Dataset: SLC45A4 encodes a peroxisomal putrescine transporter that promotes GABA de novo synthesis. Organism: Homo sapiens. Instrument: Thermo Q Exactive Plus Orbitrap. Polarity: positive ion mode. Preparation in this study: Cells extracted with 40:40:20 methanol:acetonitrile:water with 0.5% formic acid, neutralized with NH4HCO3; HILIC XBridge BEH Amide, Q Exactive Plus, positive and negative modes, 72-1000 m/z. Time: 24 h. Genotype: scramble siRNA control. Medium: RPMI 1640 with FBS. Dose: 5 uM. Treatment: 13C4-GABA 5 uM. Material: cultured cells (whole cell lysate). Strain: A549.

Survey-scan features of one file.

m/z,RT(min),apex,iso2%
184.133,17.96,3.3e4,-
266.897,17.97,3.4e4,-
85.042,17.98,3.6e4,-
140.107,17.98,3.1e4,-
292.959,18.01,5.2e4,-
154.122,18.01,3.4e4,-
85.042,18.01,3.8e4,-
237.196,18.02,6.2e4,-
186.149,18.02,3.6e4,-
238.180,18.02,3.4e4,-
162.091,18.05,4.9e4,-
365.135,18.05,3.2e4,-
122.096,18.06,7.5e4,-
721.505,18.06,3.2e4,-
194.146,18.09,5.8e4,-
685.202,18.11,3.1e4,-
250.949,18.11,2.3e5,-
85.042,18.11,4.2e4,-
294.938,18.13,4.6e4,-
332.951,18.13,3.8e4,-
610.183,18.13,3.1e4,-
684.201,18.13,4.7e4,-
202.943,18.14,3.2e4,-
326.377,18.17,4.6e4,-
266.922,18.17,3.4e4,-
380.900,18.17,7.6e4,-
332.330,18.17,4.4e4,-
760.218,18.17,3.6e4,-
304.299,18.18,7.4e4,-
156.138,18.19,1.3e5,-
758.220,18.21,5.4e4,-
284.330,18.21,3.5e4,-
318.899,18.22,1.4e5,-
759.220,18.22,4.3e4,-
244.263,18.24,5.6e4,-
85.042,18.25,3.1e4,-
316.920,18.26,9.7e4,-
312.362,18.27,5.3e4,-
358.918,18.27,3.8e4,-
832.238,18.28,3.6e4,-
85.042,18.29,3.6e4,-
332.894,18.29,3.2e4,-
292.876,18.30,3.7e4,-
698.253,18.31,3.7e4,-
526.882,18.31,3.6e4,-
214.252,18.35,3.5e4,-
181.133,18.37,4.0e4,-
402.882,18.38,4.6e4,-
340.881,18.40,5.9e4,-
274.910,18.44,1.7e5,-
113.107,18.52,2.5e5,-
202.180,18.53,1.4e5,-
156.149,18.55,3.4e4,-
431.383,18.57,1.3e5,-
139.123,18.63,1.2e5,-
157.133,18.63,7.9e4,-
323.189,18.68,3.3e4,-
149.013,18.70,5.3e4,-
388.211,18.71,2.1e5,-
329.243,18.74,3.6e4,-
75.100,18.75,4.2e4,-
322.185,18.76,2.1e5,-
408.285,18.76,3.7e4,-
158.190,18.79,6.1e4,-
407.282,18.86,2.1e5,-
262.164,18.86,4.5e4,-
336.310,18.90,5.7e4,-
296.242,18.90,5.2e4,-
432.387,18.90,3.8e4,-
389.214,18.90,6.3e4,-
273.253,18.92,4.0e4,-
238.201,18.93,1.9e5,-
274.273,18.93,3.3e4,-
177.148,18.96,4.9e4,-
229.198,19.04,3.4e4,-
358.200,19.06,3.4e4,-
208.934,19.07,4.4e4,-
110.060,19.15,4.1e4,-
196.154,19.20,1.7e5,-
230.916,19.20,4.8e4,-
168.138,19.26,3.4e4,-
244.190,19.28,9.4e4,-
124.076,19.28,6.0e4,-
288.289,19.31,1.4e5,-
81.045,19.38,9.5e4,-
182.190,19.43,3.4e4,-
267.195,19.43,3.3e4,-
144.174,19.45,1.1e5,-
149.117,19.56,3.3e4,-
138.091,19.60,4.0e4,-
240.180,19.61,1.3e5,-
338.900,19.79,4.4e4,-
214.983,19.79,3.2e4,-
274.947,19.89,3.1e4,-
243.083,19.93,3.2e4,-
359.887,20.08,3.1e4,-
205.918,20.23,3.5e4,-
116.107,20.49,1.6e5,-
247.884,20.60,3.2e4,-
103.131,20.62,4.3e4,-
178.134,20.66,4.7e4,-
116.143,20.70,5.0e4,-
181.033,20.78,7.5e4,-
204.939,20.91,3.1e4,-
133.076,20.94,7.1e4,-
277.921,20.94,3.4e4,-
128.143,21.49,6.5e4,-
73.077,21.53,1.0e5,-
